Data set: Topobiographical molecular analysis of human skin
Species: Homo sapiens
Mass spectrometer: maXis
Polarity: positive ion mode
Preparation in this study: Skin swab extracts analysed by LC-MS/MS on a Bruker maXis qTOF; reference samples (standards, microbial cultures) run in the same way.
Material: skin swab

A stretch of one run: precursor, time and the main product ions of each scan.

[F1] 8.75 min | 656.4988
[115.0728,0.10]
[157.1215,0.11]
[192.9420,0.06]
[233.1723,0.09]
[234.1709,0.08]
[261.7061,0.09]
[371.2299,0.06]
[582.4099,0.07]
[582.9016,0.06]
[624.8854,0.06]
[647.9771,0.10]
[648.4669,0.10]
[648.9929,0.07]
[650.4518,0.08]
[653.9622,0.17]
[654.4678,0.08]
[654.9626,0.21]
[656.4935,1.00]

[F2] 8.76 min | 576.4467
[115.1106,0.20]
[117.0905,0.16]
[173.1523,0.36]
[174.1560,0.08]
[175.1307,0.09]
[231.1951,0.15]
[233.1738,0.12]
[241.1980,0.06]
[269.7181,0.16]
[298.7391,0.21]
[327.7589,0.15]
[356.7801,0.09]
[568.9327,1.00]
[569.4346,0.72]
[569.9368,0.34]
[570.4393,0.07]
[571.4122,0.22]
[571.9119,0.09]

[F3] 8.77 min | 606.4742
[173.1498,0.18]
[174.1552,0.08]
[175.1274,0.07]
[241.1899,0.08]
[269.7159,0.08]
[270.2156,0.08]
[270.7208,0.07]
[289.2370,0.09]
[327.7656,0.08]
[568.9243,0.08]
[597.9548,0.27]
[598.4504,0.20]
[598.9575,0.17]
[599.1241,0.08]
[600.9364,0.08]
[604.4697,0.08]
[604.7092,0.09]
[606.4667,1.00]

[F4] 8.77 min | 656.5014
[115.0742,0.07]
[115.1070,0.08]
[144.9324,0.07]
[157.1225,0.11]
[281.1931,0.07]
[287.7048,0.07]
[291.2023,0.07]
[291.2247,0.08]
[309.2306,0.10]
[517.3407,0.07]
[544.8893,0.08]
[618.1448,0.08]
[647.9764,0.16]
[648.4858,0.12]
[653.9550,0.16]
[654.4655,0.30]
[654.9557,0.19]
[656.4923,1.00]

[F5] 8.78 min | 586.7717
[117.0905,0.54]
[173.1504,0.92]
[214.1539,0.80]
[231.1966,0.56]
[233.1704,0.56]
[289.2389,0.42]
[578.7724,0.75]
[579.1035,0.81]
[580.4227,0.63]
[580.7601,1.00]
[581.0918,0.81]
[582.0820,0.46]
[582.4097,0.94]
[583.4041,0.94]
[584.4454,0.52]
[584.7827,0.60]
[585.1158,0.82]
[586.7663,0.93]

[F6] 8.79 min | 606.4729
[115.1113,0.06]
[117.0904,0.03]
[173.1534,0.04]
[175.1358,0.03]
[231.1962,0.04]
[269.7145,0.04]
[272.1956,0.03]
[301.2140,0.03]
[330.2369,0.03]
[366.2897,0.04]
[385.7901,0.03]
[405.3313,0.03]
[597.9545,0.32]
[598.4586,0.14]
[598.9599,0.05]
[600.4337,0.04]
[600.9377,0.06]
[606.4658,1.00]

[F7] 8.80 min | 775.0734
[115.1099,0.50]
[117.0891,0.22]
[159.1376,0.13]
[173.1523,0.66]
[174.1556,0.12]
[175.1305,0.15]
[231.1938,0.35]
[232.1967,0.17]
[233.1743,0.32]
[269.7183,0.16]
[289.2347,0.10]
[298.7411,0.14]
[327.7591,0.21]
[330.2348,0.10]
[356.7810,0.12]
[772.0826,0.74]
[772.5803,1.00]
[773.0829,0.62]

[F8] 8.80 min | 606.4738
[115.1105,0.07]
[117.0922,0.04]
[173.1522,0.09]
[175.1316,0.03]
[231.1933,0.05]
[233.1720,0.03]
[269.7162,0.03]
[298.7392,0.04]
[301.2070,0.02]
[327.7603,0.03]
[597.9558,0.18]
[598.4531,0.15]
[598.9552,0.08]
[599.4542,0.03]
[600.4301,0.05]
[600.9337,0.03]
[601.4269,0.03]
[606.4667,1.00]

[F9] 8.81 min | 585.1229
[115.1087,0.15]
[117.0906,0.20]
[173.1521,0.29]
[174.1575,0.17]
[233.1732,0.16]
[243.1766,0.17]
[272.1955,0.18]
[578.7736,0.20]
[579.1017,0.34]
[580.1146,0.20]
[580.4230,0.51]
[580.7568,0.34]
[581.0913,0.30]
[581.4234,0.18]
[582.4005,0.64]
[582.9040,1.00]
[583.4062,0.40]
[585.1191,0.24]

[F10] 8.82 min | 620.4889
[173.1523,0.14]
[189.1555,0.07]
[231.1871,0.06]
[233.1693,0.06]
[289.2382,0.08]
[350.7884,0.05]
[365.1280,0.07]
[553.3972,0.06]
[608.9163,0.06]
[611.9675,0.17]
[612.9882,0.08]
[616.9315,0.15]
[617.4340,0.24]
[617.9415,0.13]
[618.1473,0.08]
[618.3951,0.08]
[618.4367,0.09]
[620.4825,1.00]

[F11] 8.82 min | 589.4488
[115.1103,0.48]
[173.1520,1.00]
[231.1923,0.29]
[243.1759,0.29]
[272.1981,0.39]
[289.2401,0.29]
[580.4265,0.29]
[580.7563,0.48]
[581.0909,0.45]
[581.4193,0.29]
[582.4106,0.35]
[582.7423,0.28]
[586.0992,0.69]
[586.4338,0.89]
[586.7690,0.98]
[587.1019,0.48]
[587.4329,0.30]
[587.7544,0.90]

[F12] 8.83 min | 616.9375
[115.1091,0.12]
[257.9377,0.10]
[269.8677,0.10]
[280.1807,0.17]
[307.7537,0.11]
[309.2063,0.16]
[365.1291,0.13]
[367.2534,0.21]
[370.8168,0.10]
[465.9955,0.10]
[598.1080,0.10]
[608.4102,0.13]
[608.9314,0.15]
[611.9778,0.23]
[612.4715,0.10]
[612.6018,0.10]
[612.9771,0.10]
[616.9297,1.00]

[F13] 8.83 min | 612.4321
[115.1106,0.06]
[173.1528,0.07]
[174.1542,0.03]
[214.1537,0.05]
[231.1926,0.07]
[243.1745,0.05]
[272.1975,0.03]
[301.2166,0.05]
[330.7385,0.03]
[600.4299,0.08]
[600.9362,0.14]
[601.4346,0.05]
[601.9450,0.03]
[608.9445,0.76]
[609.4452,1.00]
[609.9494,0.47]
[610.4505,0.17]
[612.4265,0.30]

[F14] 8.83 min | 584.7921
[115.1117,0.31]
[173.1529,0.45]
[233.1711,0.31]
[243.1733,0.26]
[269.7180,0.24]
[272.1947,0.32]
[291.2131,0.23]
[328.2614,0.23]
[578.7762,0.36]
[579.1087,0.45]
[579.4415,0.49]
[580.4244,0.73]
[580.7575,0.54]
[581.0950,0.47]
[581.4267,0.34]
[582.4034,1.00]
[582.9032,0.45]
[584.7856,0.44]

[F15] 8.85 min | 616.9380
[115.1118,0.10]
[117.0895,0.10]
[173.1517,0.17]
[174.1540,0.05]
[233.1701,0.07]
[365.1383,0.07]
[503.2835,0.05]
[598.4530,0.05]
[608.4246,0.08]
[608.9213,0.06]
[609.4192,0.09]
[609.9062,0.09]
[611.9705,0.23]
[612.4709,0.19]
[612.9673,0.06]
[613.4298,0.06]
[613.9434,0.07]
[616.9342,1.00]

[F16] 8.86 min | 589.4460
[115.1106,0.40]
[116.1141,0.08]
[117.0898,0.29]
[173.1530,1.00]
[174.1513,0.13]
[175.1312,0.40]
[231.1942,0.38]
[233.1742,0.30]
[291.2151,0.17]
[301.2132,0.09]
[349.2551,0.10]
[407.2971,0.12]
[581.4250,0.11]
[582.0809,0.08]
[586.0991,0.12]
[586.4366,0.18]
[586.7685,0.15]
[587.7527,0.27]

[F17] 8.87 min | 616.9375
[115.1094,0.10]
[117.0894,0.07]
[173.1531,0.17]
[174.1536,0.05]
[231.1939,0.08]
[283.7350,0.07]
[309.2046,0.04]
[445.2596,0.04]
[608.4206,0.15]
[608.9233,0.08]
[609.4207,0.08]
[609.9257,0.04]
[611.9716,0.26]
[612.4717,0.09]
[612.9588,0.04]
[613.1411,0.04]
[613.4271,0.19]
[616.9324,1.00]

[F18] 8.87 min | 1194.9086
[99.0803,0.04]
[115.1129,0.08]
[117.0910,0.04]
[173.1466,0.06]
[211.1366,0.04]
[237.2783,0.04]
[262.8620,0.04]
[289.2341,0.04]
[323.9419,0.04]
[610.9388,0.04]
[611.2239,0.05]
[611.3960,0.04]
[611.9172,0.05]
[743.3482,0.04]
[873.1300,0.05]
[1158.9982,0.04]
[1177.8522,0.05]
[1194.9003,1.00]

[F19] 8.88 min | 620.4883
[115.1100,0.04]
[117.0898,0.03]
[173.1521,0.10]
[231.1938,0.02]
[233.1741,0.03]
[280.1820,0.02]
[347.2740,0.02]
[597.9547,0.03]
[598.4600,0.03]
[608.4225,0.02]
[611.9705,0.10]
[612.4682,0.08]
[612.9727,0.05]
[616.9313,0.07]
[617.4345,0.12]
[617.9341,0.13]
[618.4293,0.04]
[620.4842,1.00]

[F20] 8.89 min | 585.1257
[115.1107,0.62]
[117.0912,0.40]
[173.1526,1.00]
[175.1309,0.62]
[214.1528,0.35]
[231.1943,0.41]
[232.1839,0.20]
[233.1751,0.47]
[243.1729,0.23]
[272.1988,0.20]
[289.2318,0.23]
[579.1083,0.26]
[579.4340,0.25]
[580.4253,0.69]
[580.7580,0.52]
[581.0964,0.27]
[581.4290,0.29]
[582.4105,0.35]

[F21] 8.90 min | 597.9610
[115.1104,0.26]
[117.0899,0.17]
[173.1525,0.69]
[175.1316,0.10]
[214.1544,0.09]
[231.1942,0.29]
[233.1735,0.22]
[241.1987,0.11]
[243.1746,0.11]
[269.7180,0.36]
[270.2205,0.09]
[272.1962,0.13]
[289.2363,0.12]
[298.7393,0.25]
[299.2401,0.11]
[327.7600,0.15]
[356.7809,0.09]
[597.9545,1.00]

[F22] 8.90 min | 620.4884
[115.1103,0.03]
[117.0879,0.02]
[173.1520,0.05]
[175.1300,0.01]
[231.1955,0.02]
[597.9525,0.02]
[608.4166,0.02]
[608.9129,0.02]
[611.9688,0.07]
[612.4694,0.06]
[612.9752,0.03]
[613.4786,0.02]
[616.9318,0.09]
[617.4313,0.08]
[617.9333,0.06]
[618.4346,0.04]
[618.9325,0.02]
[620.4839,1.00]

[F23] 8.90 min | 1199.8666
[115.1135,0.03]
[173.1490,0.02]
[231.1874,0.02]
[232.1992,0.03]
[408.3126,0.03]
[412.8084,0.02]
[611.9327,0.03]
[873.5977,0.03]
[874.1032,0.03]
[1168.0397,0.03]
[1179.5034,0.03]
[1194.9049,0.07]
[1195.0734,0.02]
[1195.9047,0.16]
[1196.9009,0.19]
[1197.9208,0.04]
[1199.8574,1.00]

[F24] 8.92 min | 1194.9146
[115.1094,0.04]
[134.9988,0.04]
[173.1524,0.03]
[193.1496,0.04]
[231.1887,0.06]
[289.2282,0.04]
[347.2897,0.04]
[382.7806,0.04]
[497.1568,0.04]
[522.4188,0.05]
[611.4121,0.03]
[613.4392,0.04]
[1071.4755,0.04]
[1095.4796,0.04]
[1194.9077,1.00]

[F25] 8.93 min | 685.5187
[117.0895,0.11]
[157.1228,0.14]
[215.1657,0.10]
[313.1976,0.11]
[503.3238,0.13]
[605.9080,0.10]
[610.4156,0.11]
[611.4221,0.16]
[611.9220,0.35]
[612.4314,0.16]
[678.0175,0.11]
[681.8704,0.13]
[682.8988,0.11]
[682.9852,0.50]
[683.4902,0.35]
[683.7715,0.12]
[683.9545,0.13]
[685.5149,1.00]

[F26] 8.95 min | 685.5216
[117.0950,0.09]
[133.0836,0.09]
[158.1281,0.09]
[175.1365,0.12]
[216.9191,0.09]
[364.8607,0.09]
[421.9594,0.11]
[431.2472,0.10]
[547.3382,0.09]
[606.4807,0.09]
[611.4258,0.13]
[682.0298,0.10]
[682.5249,0.18]
[682.9012,0.09]
[682.9800,0.18]
[683.4811,0.19]
[683.9918,0.12]
[685.5117,1.00]

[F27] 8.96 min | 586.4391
[115.1111,0.32]
[117.0907,0.38]
[173.1520,0.33]
[185.1351,0.17]
[214.1545,0.15]
[231.1966,0.13]
[233.1739,0.18]
[291.2146,0.18]
[578.7734,0.20]
[579.1081,0.24]
[579.4443,0.24]
[580.4240,0.25]
[580.7589,0.40]
[581.0950,0.23]
[581.4332,0.15]
[584.4476,0.26]
[584.7803,0.20]
[586.4355,1.00]

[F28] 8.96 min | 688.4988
[99.0870,0.12]
[102.0691,0.10]
[117.0874,0.15]
[175.1433,0.09]
[233.1777,0.11]
[234.1954,0.10]
[427.3059,0.10]
[611.9319,0.16]
[612.4286,0.12]
[612.5000,0.13]
[677.4980,0.15]
[679.9941,0.15]
[685.4286,0.12]
[685.5162,0.77]
[685.9549,0.11]
[686.0139,1.00]
[686.5201,0.36]
[688.4916,0.82]

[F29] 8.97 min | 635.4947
[115.1086,0.09]
[173.1524,0.14]
[174.1597,0.05]
[214.1519,0.04]
[233.1784,0.07]
[243.1696,0.04]
[269.7194,0.04]
[270.2204,0.04]
[298.7443,0.04]
[590.4934,0.04]
[598.9734,0.04]
[626.9715,0.14]
[627.4767,0.14]
[627.9780,0.05]
[629.4664,0.05]
[632.5530,0.05]
[633.4934,0.04]
[635.4906,1.00]

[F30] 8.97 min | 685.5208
[117.0885,0.07]
[157.1257,0.15]
[175.1353,0.11]
[233.1760,0.09]
[292.2993,0.07]
[415.2354,0.07]
[429.2848,0.07]
[501.3362,0.10]
[552.7375,0.07]
[676.9937,0.09]
[678.0118,0.10]
[681.5029,0.09]
[682.0070,0.09]
[682.9844,0.14]
[683.1672,0.14]
[683.4874,0.10]
[683.9846,0.09]
[685.5170,1.00]

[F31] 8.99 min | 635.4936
[115.1094,0.07]
[117.0918,0.06]
[173.1525,0.09]
[174.1518,0.04]
[175.1340,0.04]
[231.1935,0.05]
[233.1724,0.04]
[269.7259,0.03]
[309.2217,0.03]
[327.7521,0.03]
[429.2745,0.03]
[626.9725,0.14]
[627.4730,0.17]
[627.9791,0.06]
[628.4796,0.03]
[629.4492,0.05]
[629.9574,0.06]
[635.4874,1.00]

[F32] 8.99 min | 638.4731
[115.1111,0.09]
[117.0889,0.11]
[173.1527,0.13]
[175.1314,0.05]
[233.1731,0.04]
[270.2186,0.08]
[298.7419,0.04]
[327.7536,0.05]
[626.9740,0.23]
[627.4740,0.21]
[627.9757,0.07]
[628.4708,0.07]
[629.4527,0.08]
[629.9625,0.04]
[635.4899,1.00]
[635.9902,0.67]
[636.4899,0.50]
[638.4691,0.61]

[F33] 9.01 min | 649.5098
[116.1140,0.07]
[230.8788,0.07]
[243.1641,0.08]
[309.7065,0.08]
[337.1007,0.32]
[378.7804,0.08]
[482.1940,0.07]
[593.9290,0.08]
[611.9019,0.09]
[626.9906,0.07]
[627.7722,0.08]
[640.9835,0.08]
[645.9524,0.15]
[646.4593,0.10]
[646.4702,0.16]
[646.9459,0.08]
[647.4543,0.33]
[649.5024,1.00]

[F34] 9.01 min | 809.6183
[97.0643,0.12]
[101.0933,0.09]
[108.0888,0.08]
[115.0751,0.10]
[117.0896,0.08]
[161.1147,0.09]
[173.1510,0.18]
[175.1332,0.11]
[233.1731,0.19]
[284.2622,0.08]
[371.2435,0.08]
[438.3372,0.09]
[487.3224,0.09]
[563.4017,0.09]
[575.9172,0.10]
[621.4171,0.09]
[641.5308,0.10]
[809.6132,1.00]

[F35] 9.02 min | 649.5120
[115.1090,0.05]
[173.1531,0.05]
[337.1043,0.09]
[338.1019,0.03]
[365.1404,0.04]
[629.4571,0.06]
[637.9201,0.03]
[638.9500,0.03]
[640.9899,0.07]
[641.9861,0.03]
[645.9562,0.05]
[646.4508,0.12]
[646.7684,0.03]
[646.9562,0.09]
[647.0008,0.05]
[647.4543,0.07]
[647.9433,0.06]
[649.5057,1.00]

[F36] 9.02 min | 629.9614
[115.1114,0.52]
[117.0902,0.21]
[173.1526,0.76]
[175.1333,0.33]
[214.1534,0.39]
[231.1948,0.55]
[243.1749,0.35]
[269.7200,0.20]
[272.1970,0.21]
[272.6963,0.19]
[289.2340,0.21]
[291.2143,0.22]
[298.7369,0.30]
[327.7619,0.30]
[626.9769,1.00]
[627.4771,0.94]
[627.9813,0.43]
[629.9521,0.45]

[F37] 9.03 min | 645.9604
[115.1090,0.62]
[157.1247,0.41]
[173.1310,0.37]
[173.1532,0.51]
[231.1947,0.71]
[289.2363,0.50]
[291.2162,0.43]
[327.7537,0.37]
[611.4017,0.63]
[611.4755,0.43]
[637.4499,0.40]
[640.9899,0.71]
[641.4813,0.37]
[641.9487,1.00]
[642.1401,0.43]
[642.4529,0.94]
[642.9536,0.43]
[643.4837,0.46]

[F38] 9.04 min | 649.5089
[115.1108,0.03]
[116.1140,0.03]
[117.0893,0.04]
[173.1528,0.06]
[231.1952,0.06]
[337.1021,0.05]
[627.4628,0.02]
[637.4497,0.03]
[637.9464,0.04]
[640.9901,0.09]
[641.4939,0.05]
[645.9545,0.07]
[646.4545,0.21]
[646.9520,0.14]
[647.4561,0.04]
[647.9254,0.02]
[647.9640,0.06]
[649.5038,1.00]

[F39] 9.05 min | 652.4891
[117.0890,0.03]
[173.1523,0.11]
[174.1528,0.05]
[175.1301,0.04]
[337.1016,0.05]
[385.8087,0.03]
[626.9741,0.03]
[640.9941,0.08]
[641.4886,0.04]
[641.9884,0.07]
[648.9410,0.10]
[649.4343,0.07]
[649.5052,1.00]
[649.7116,0.03]
[649.9357,0.09]
[650.0043,0.77]
[650.5087,0.38]
[652.4820,0.32]

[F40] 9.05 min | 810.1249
[116.1119,0.43]
[117.0899,0.47]
[118.0933,0.40]
[173.1468,1.00]
[175.1325,0.74]
[177.1197,0.83]
[231.1937,0.62]
[289.2501,0.45]
[591.4172,0.38]
[640.3582,0.40]
[640.4367,0.38]
[640.9471,0.79]
[698.5031,0.47]
[714.7543,0.38]
[725.4352,0.38]
[801.6113,0.41]
[807.2535,0.38]
[807.5780,0.47]

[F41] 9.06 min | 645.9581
[115.1097,0.06]
[117.0908,0.08]
[173.1515,0.10]
[231.1931,0.07]
[233.1689,0.04]
[503.2889,0.05]
[626.9729,0.08]
[627.4894,0.05]
[637.4385,0.10]
[637.9398,0.11]
[638.4428,0.04]
[640.9894,0.10]
[641.4982,0.07]
[641.9475,0.11]
[642.4434,0.10]
[642.9687,0.05]
[643.4827,0.04]
[645.9519,1.00]

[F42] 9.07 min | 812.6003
[107.9626,0.10]
[118.0975,0.10]
[173.1510,0.28]
[174.1488,0.10]
[231.1979,0.13]
[233.1723,0.14]
[251.1904,0.10]
[291.2260,0.10]
[640.4435,0.12]
[640.9468,0.25]
[801.0720,0.10]
[809.1003,0.10]
[809.4283,0.10]
[809.6094,1.00]
[809.9932,0.12]
[810.1161,0.97]
[810.6099,0.71]
[812.5988,0.51]

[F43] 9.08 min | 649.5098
[115.1101,0.06]
[117.0887,0.04]
[173.1522,0.07]
[175.1298,0.02]
[231.1924,0.03]
[233.1734,0.02]
[626.9717,0.02]
[627.4720,0.02]
[637.4356,0.02]
[640.9937,0.05]
[641.4939,0.05]
[641.9969,0.04]
[645.9517,0.07]
[646.4556,0.17]
[646.9523,0.15]
[647.4529,0.05]
[647.9406,0.02]
[649.5046,1.00]

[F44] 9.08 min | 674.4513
[173.1575,0.12]
[301.9111,0.10]
[337.1112,0.13]
[365.1328,0.36]
[501.8922,0.09]
[600.3846,0.09]
[626.9742,0.09]
[640.4429,0.63]
[640.9457,1.00]
[641.4462,0.30]
[642.4472,0.11]
[655.4159,0.13]
[662.9893,0.16]
[670.9796,0.09]
[671.4962,0.20]
[671.9996,0.10]
[672.5084,0.19]
[674.4512,0.21]

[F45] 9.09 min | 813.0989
[108.0803,0.12]
[115.0763,0.20]
[115.1110,0.33]
[117.0901,0.27]
[173.1528,0.37]
[175.1268,0.16]
[231.1980,0.15]
[406.2896,0.10]
[561.3898,0.16]
[640.4346,0.17]
[640.9503,0.11]
[641.4505,0.20]
[802.3334,0.10]
[809.6119,0.96]
[810.1187,1.00]
[810.6168,0.77]
[811.1228,0.62]
[813.0972,0.59]

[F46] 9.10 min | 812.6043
[115.1094,0.19]
[116.1180,0.09]
[117.0895,0.10]
[157.1243,0.09]
[173.1551,0.23]
[175.1322,0.08]
[231.1959,0.18]
[233.1728,0.12]
[369.2633,0.10]
[640.9472,0.38]
[641.4465,0.08]
[725.4105,0.07]
[801.6199,0.07]
[802.0955,0.09]
[809.6150,0.94]
[810.1150,1.00]
[810.6173,0.55]
[812.5925,0.63]

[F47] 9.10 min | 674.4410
[291.2257,0.09]
[337.1088,0.14]
[347.2812,0.09]
[365.1375,0.13]
[367.1002,0.10]
[437.8951,0.09]
[533.8441,0.09]
[626.9713,0.09]
[640.4417,0.83]
[640.9415,1.00]
[641.4474,0.41]
[641.9472,0.22]
[642.4429,0.09]
[643.4573,0.10]
[655.9409,0.10]
[671.5010,0.28]
[671.9954,0.14]
[672.4939,0.17]

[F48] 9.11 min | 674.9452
[115.0727,0.11]
[123.9498,0.07]
[301.9144,0.07]
[337.0976,0.08]
[365.1361,0.07]
[524.2772,0.07]
[640.3605,0.07]
[640.4414,1.00]
[640.9402,0.50]
[641.4543,0.34]
[641.9427,0.09]
[649.9205,0.08]
[653.4225,0.08]
[655.9279,0.09]
[657.4385,0.08]
[665.4766,0.07]
[671.9917,0.12]
[672.5189,0.12]

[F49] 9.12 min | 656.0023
[108.0823,0.07]
[174.1497,0.06]
[231.1876,0.05]
[269.1001,0.07]
[328.2497,0.06]
[383.2851,0.06]
[461.3109,0.05]
[626.9705,0.19]
[627.4750,0.12]
[631.8369,0.06]
[645.8063,0.06]
[646.2358,0.05]
[648.4413,0.06]
[651.9792,0.11]
[652.4810,1.00]
[652.9817,0.83]
[653.4783,0.27]
[653.9876,0.08]

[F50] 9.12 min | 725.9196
[107.9677,0.10]
[233.1762,0.10]
[371.2256,0.11]
[389.2635,0.14]
[401.9568,0.10]
[563.4026,0.12]
[640.4456,1.00]
[640.9391,0.32]
[641.4485,0.21]
[641.9299,0.14]
[648.9274,0.11]
[667.4167,0.11]
[722.1872,0.11]
[722.5350,0.14]
[722.8674,0.17]
[724.0420,0.11]
[724.1805,0.21]
[725.9171,0.14]

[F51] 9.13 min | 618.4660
[115.1111,0.44]
[117.0899,0.47]
[118.0932,0.14]
[173.1527,1.00]
[174.1559,0.21]
[175.1320,0.38]
[231.1957,0.42]
[232.1886,0.16]
[233.1734,0.65]
[234.1800,0.09]
[261.2037,0.11]
[262.1973,0.10]
[271.1951,0.09]
[289.2361,0.18]
[291.2169,0.40]
[349.2567,0.24]
[407.3009,0.18]
[523.3831,0.15]

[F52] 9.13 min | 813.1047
[115.1113,0.11]
[117.0902,0.14]
[173.1520,0.19]
[175.1303,0.05]
[231.1939,0.12]
[233.1752,0.08]
[370.2671,0.05]
[640.4437,0.04]
[640.9468,0.05]
[641.4469,0.05]
[641.9529,0.05]
[801.1193,0.05]
[802.5901,0.04]
[809.6169,0.66]
[810.1165,1.00]
[810.6177,0.81]
[811.1159,0.36]
[813.0933,0.52]

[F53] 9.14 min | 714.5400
[117.0891,0.11]
[123.9411,0.09]
[157.1226,0.14]
[310.2276,0.10]
[313.2183,0.09]
[330.2415,0.10]
[420.6572,0.09]
[640.4469,0.30]
[640.9435,0.37]
[641.4449,0.18]
[658.4083,0.09]
[706.5108,0.11]
[709.1987,0.09]
[711.3738,0.09]
[712.0084,0.31]
[712.5095,0.15]
[713.0039,0.14]
[714.5347,1.00]

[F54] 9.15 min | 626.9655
[115.1110,0.29]
[117.0908,0.25]
[173.1527,1.00]
[174.1555,0.08]
[175.1317,0.20]
[185.1333,0.19]
[214.1541,0.25]
[231.1945,0.54]
[233.1749,0.35]
[241.1984,0.07]
[243.1744,0.07]
[251.1849,0.07]
[269.7182,0.18]
[289.2360,0.27]
[291.2125,0.12]
[347.2791,0.12]
[405.3212,0.10]
[463.3640,0.07]

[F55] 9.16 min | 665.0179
[115.1116,0.54]
[117.0908,0.98]
[159.1348,0.41]
[173.1510,1.00]
[175.1334,0.82]
[231.2004,0.43]
[269.7165,0.50]
[298.7420,0.41]
[311.2971,0.41]
[320.2463,0.39]
[369.2528,0.43]
[485.3537,0.57]
[606.4713,0.45]
[640.4574,0.41]
[643.7737,0.45]
[655.9955,1.00]
[656.4916,0.93]
[658.8014,0.54]

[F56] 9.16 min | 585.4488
[108.0826,0.36]
[115.1104,0.71]
[117.0913,0.36]
[173.1550,0.79]
[214.1562,0.38]
[233.1769,0.41]
[243.1726,0.75]
[269.7139,0.57]
[327.7600,0.47]
[328.2629,0.36]
[451.8515,0.35]
[540.4189,0.52]
[578.7646,0.45]
[579.4390,0.79]
[580.4205,1.00]
[580.7556,0.94]
[581.4269,0.62]
[582.4177,0.72]

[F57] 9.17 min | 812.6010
[115.1114,0.05]
[117.0908,0.05]
[173.1529,0.15]
[175.1339,0.02]
[231.1930,0.05]
[233.1717,0.04]
[289.2356,0.03]
[801.1006,0.03]
[809.6164,0.83]
[809.8108,0.02]
[810.1174,1.00]
[810.6183,0.67]
[812.5947,0.62]

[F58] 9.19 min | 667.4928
[115.1126,0.11]
[117.0904,0.05]
[173.1520,0.12]
[175.1337,0.04]
[231.1932,0.04]
[233.1703,0.04]
[269.7164,0.04]
[298.7381,0.05]
[655.9958,0.13]
[656.4987,0.10]
[657.0051,0.07]
[658.4783,0.04]
[658.9690,0.06]
[664.1487,0.03]
[664.5095,1.00]
[665.0096,0.68]
[665.5107,0.37]
[667.4871,0.63]

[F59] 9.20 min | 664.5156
[115.1106,0.05]
[117.0906,0.05]
[173.1528,0.07]
[175.1302,0.03]
[231.1942,0.04]
[232.1902,0.01]
[233.1731,0.02]
[269.7151,0.01]
[289.2351,0.01]
[328.7598,0.02]
[330.2259,0.01]
[655.9952,0.08]
[656.4978,0.10]
[656.9998,0.02]
[657.4937,0.01]
[658.4749,0.03]
[658.9715,0.02]
[664.5089,1.00]

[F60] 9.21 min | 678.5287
[115.1095,0.18]
[117.0906,0.19]
[173.1552,0.26]
[263.2069,0.09]
[299.7354,0.11]
[337.1033,0.33]
[365.1333,0.60]
[366.1394,0.17]
[367.1538,0.11]
[670.0172,0.13]
[670.5207,0.11]
[673.8893,0.10]
[675.4797,0.38]
[675.9782,0.28]
[676.2656,0.11]
[676.3276,0.09]
[676.4648,0.14]
[678.5219,1.00]

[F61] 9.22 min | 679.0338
[149.9561,0.04]
[173.1516,0.14]
[231.1950,0.08]
[289.2278,0.05]
[298.7486,0.05]
[322.9052,0.05]
[337.1064,0.15]
[347.2632,0.05]
[361.9763,0.05]
[365.1342,0.25]
[366.1397,0.06]
[670.0016,0.09]
[675.4812,0.13]
[675.9711,0.19]
[676.4708,0.06]
[676.9698,0.07]
[677.4483,0.21]
[679.0272,1.00]

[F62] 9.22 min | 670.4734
[115.1108,0.04]
[117.0919,0.03]
[173.1519,0.06]
[174.1595,0.03]
[214.1570,0.03]
[243.1730,0.03]
[272.1960,0.03]
[429.2780,0.02]
[543.3845,0.02]
[563.3787,0.02]
[658.4752,0.07]
[658.9777,0.05]
[659.4736,0.03]
[666.9879,0.98]
[667.4897,1.00]
[667.9899,0.47]
[668.4923,0.23]
[670.4690,0.22]

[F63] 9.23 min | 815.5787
[115.1114,0.06]
[173.1526,0.09]
[185.1318,0.03]
[214.1540,0.03]
[231.1929,0.04]
[289.2373,0.03]
[429.2833,0.06]
[503.3611,0.02]
[601.4329,0.03]
[659.4658,0.02]
[804.0714,0.03]
[811.1147,0.03]
[811.6174,0.04]
[812.0923,0.95]
[812.5932,1.00]
[813.0933,0.58]
[813.5956,0.36]
[815.5706,0.30]

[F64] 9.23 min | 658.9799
[115.1115,0.36]
[173.1525,0.85]
[175.1325,0.18]
[231.1949,0.61]
[232.1941,0.22]
[233.1718,0.32]
[243.1799,0.18]
[269.7193,0.25]
[272.1960,0.19]
[298.7394,0.34]
[301.7135,0.23]
[328.2633,0.19]
[356.7804,0.26]
[385.8113,0.23]
[655.9932,0.88]
[656.4971,1.00]
[656.9974,0.77]
[658.9742,0.51]

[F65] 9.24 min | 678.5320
[115.0730,0.02]
[115.1109,0.03]
[117.0886,0.02]
[173.1531,0.06]
[233.1726,0.03]
[289.2277,0.03]
[337.1034,0.08]
[338.1045,0.03]
[365.1339,0.10]
[655.9920,0.02]
[656.5009,0.02]
[670.0154,0.02]
[670.5057,0.04]
[674.9780,0.11]
[675.4724,0.13]
[675.9744,0.09]
[676.4796,0.06]
[678.5261,1.00]

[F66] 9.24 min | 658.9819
[115.1105,0.39]
[117.0903,0.23]
[173.1518,0.84]
[175.1312,0.18]
[231.1945,0.47]
[232.1942,0.12]
[233.1729,0.32]
[243.1765,0.13]
[269.7187,0.39]
[270.2237,0.15]
[289.2361,0.15]
[298.7394,0.13]
[327.7599,0.13]
[328.2625,0.17]
[655.9984,1.00]
[656.4981,0.74]
[657.0009,0.39]
[658.9767,0.32]

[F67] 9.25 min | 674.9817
[115.1109,0.07]
[117.0903,0.10]
[173.1532,0.11]
[175.1302,0.07]
[231.1895,0.06]
[337.1081,0.06]
[365.1361,0.07]
[640.9649,0.07]
[656.5023,0.07]
[666.9577,0.05]
[670.0146,0.10]
[670.9659,0.10]
[671.4639,0.06]
[671.5155,0.12]
[671.6061,0.05]
[671.9723,0.12]
[672.5104,0.09]
[674.9750,1.00]

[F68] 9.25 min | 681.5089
[101.0893,0.03]
[115.1081,0.04]
[173.1537,0.08]
[232.1948,0.03]
[337.0985,0.06]
[365.1326,0.08]
[366.1396,0.04]
[656.4936,0.03]
[670.0105,0.06]
[670.5211,0.07]
[671.0026,0.04]
[677.9537,0.06]
[678.4561,0.08]
[678.5260,0.96]
[678.9549,0.07]
[679.0289,1.00]
[679.5278,0.61]
[681.5023,0.61]

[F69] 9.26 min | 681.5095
[115.1107,0.03]
[117.0909,0.06]
[173.1511,0.07]
[231.1955,0.03]
[233.1708,0.03]
[365.1337,0.06]
[656.0025,0.04]
[670.0136,0.03]
[670.5123,0.05]
[677.4390,0.04]
[677.9517,0.08]
[678.4534,0.03]
[678.5240,1.00]
[678.9577,0.02]
[679.0289,0.78]
[679.5283,0.33]
[681.5060,0.37]

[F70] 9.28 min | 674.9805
[115.1104,0.18]
[117.0913,0.06]
[173.1521,0.11]
[175.1295,0.06]
[231.1937,0.06]
[271.1321,0.08]
[309.2026,0.06]
[656.0191,0.06]
[666.4631,0.08]
[666.9745,0.14]
[667.9574,0.05]
[670.0102,0.12]
[670.5184,0.14]
[670.9670,0.32]
[671.4688,0.25]
[671.9703,0.10]
[672.4658,0.06]
[674.9745,1.00]

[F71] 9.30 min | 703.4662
[173.1628,0.09]
[309.2773,0.07]
[337.0946,0.08]
[365.1340,0.22]
[430.3276,0.07]
[669.4667,1.00]
[669.9662,0.73]
[670.4701,0.22]
[670.9629,0.13]
[671.4662,0.11]
[677.4419,0.09]
[684.4430,0.07]
[700.5195,0.12]
[700.8475,0.11]
[701.0079,0.18]
[701.5140,0.08]
[701.6508,0.11]
[703.4671,0.25]

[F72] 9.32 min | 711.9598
[215.1655,0.08]
[227.1987,0.10]
[337.2259,0.08]
[351.1605,0.08]
[359.2766,0.09]
[361.2729,0.11]
[365.1326,0.14]
[424.8203,0.11]
[622.9240,0.08]
[669.4657,1.00]
[669.9648,0.51]
[670.4792,0.25]
[677.4429,0.08]
[686.9362,0.08]
[707.5691,0.08]
[708.9342,0.08]
[709.4951,0.21]
[711.9550,0.35]

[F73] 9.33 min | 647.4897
[115.0747,0.13]
[115.1106,0.37]
[117.0905,0.16]
[173.1524,1.00]
[174.1545,0.09]
[175.1319,0.29]
[203.1649,0.07]
[231.1552,0.06]
[231.1931,0.37]
[232.1869,0.07]
[233.1741,0.27]
[289.2361,0.08]
[291.2160,0.19]
[349.2592,0.10]
[407.2988,0.13]
[465.3413,0.08]
[466.3467,0.08]
[581.4274,0.11]

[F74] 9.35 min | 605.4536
[115.1100,0.17]
[173.1521,0.26]
[175.1292,0.17]
[185.1313,0.15]
[214.1585,0.21]
[233.1723,0.19]
[269.7231,0.19]
[598.1187,0.31]
[598.4528,0.21]
[598.7812,0.15]
[599.7704,0.21]
[600.1062,0.39]
[600.4380,0.26]
[600.7695,0.15]
[601.1057,0.22]
[601.7587,0.15]
[603.7971,0.55]
[605.4478,1.00]
